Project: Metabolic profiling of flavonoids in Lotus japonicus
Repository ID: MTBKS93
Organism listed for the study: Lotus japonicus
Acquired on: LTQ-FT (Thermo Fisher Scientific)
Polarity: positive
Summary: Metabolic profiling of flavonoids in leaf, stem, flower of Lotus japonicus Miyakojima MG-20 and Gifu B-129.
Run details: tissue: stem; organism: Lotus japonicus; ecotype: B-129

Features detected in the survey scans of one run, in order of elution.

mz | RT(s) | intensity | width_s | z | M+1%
420.8606 | 2678 | 2.7e4 | 10 | - | -
315.8965 | 2678 | 2.4e4 | 9 | - | -
681.2583 | 2678 | 2.4e4 | 15 | - | -
315.3964 | 2678 | 2.3e4 | 10 | 1 | 18
685.2556 | 2678 | 2.1e4 | 15 | 2 | 67
210.4339 | 2678 | 2.0e4 | 9 | 3 | 19
673.2726 | 2678 | 1.7e4 | 9 | 2 | 79
210.4331 | 2678 | 1.6e4 | 11 | 3 | 24
1284.0674 | 2678 | 1.6e4 | 12 | - | -
210.4315 | 2678 | 1.6e4 | 9 | 3 | 24
315.3929 | 2678 | 1.3e4 | 10 | - | -
210.6011 | 2678 | 1.3e4 | 9 | - | -
686.7550 | 2678 | 9.9e3 | 10 | 2 | 77
252.3161 | 2678 | 9.9e3 | 10 | - | -
854.0410 | 2678 | 9.8e3 | 10 | - | -
210.5999 | 2678 | 9.3e3 | 10 | - | -
1288.5435 | 2679 | 2.1e4 | 12 | - | -
1270.0983 | 2679 | 2.0e4 | 7 | 2 | 131
653.2782 | 2679 | 1.7e4 | 13 | 2 | 86
663.2497 | 2679 | 1.1e4 | 6 | 2 | 75
642.2722 | 2679 | 1.1e4 | 10 | 2 | 49
1441.7053 | 2679 | 1.1e4 | 14 | - | -
1290.0481 | 2679 | 1.0e4 | 10 | 2 | 108
252.3153 | 2679 | 8.9e3 | 8 | - | -
859.6988 | 2679 | 8.7e3 | 8 | - | -
1102.6981 | 2680 | 3.2e4 | 534 | - | -
420.5358 | 2680 | 3.0e4 | 11 | 3 | 67
923.4995 | 2680 | 1.6e4 | 11 | - | -
1280.5570 | 2680 | 1.6e4 | 12 | 2 | 136
1441.2045 | 2680 | 1.4e4 | 13 | - | -
549.7670 | 2680 | 1.3e4 | 12 | - | -
557.7701 | 2680 | 1.1e4 | 8 | - | -
1300.0365 | 2680 | 1.1e4 | 8 | - | -
1327.4944 | 2680 | 1.1e4 | 8 | - | -
1295.0401 | 2680 | 1.0e4 | 11 | - | -
815.9903 | 2680 | 9.1e3 | 9 | - | -
1407.6420 | 2681 | 3.1e4 | 10 | 1 | 91
308.0005 | 2681 | 2.4e4 | 24 | - | -
309.9976 | 2681 | 2.3e4 | 17 | - | -
658.2556 | 2681 | 2.3e4 | 15 | 2 | 68
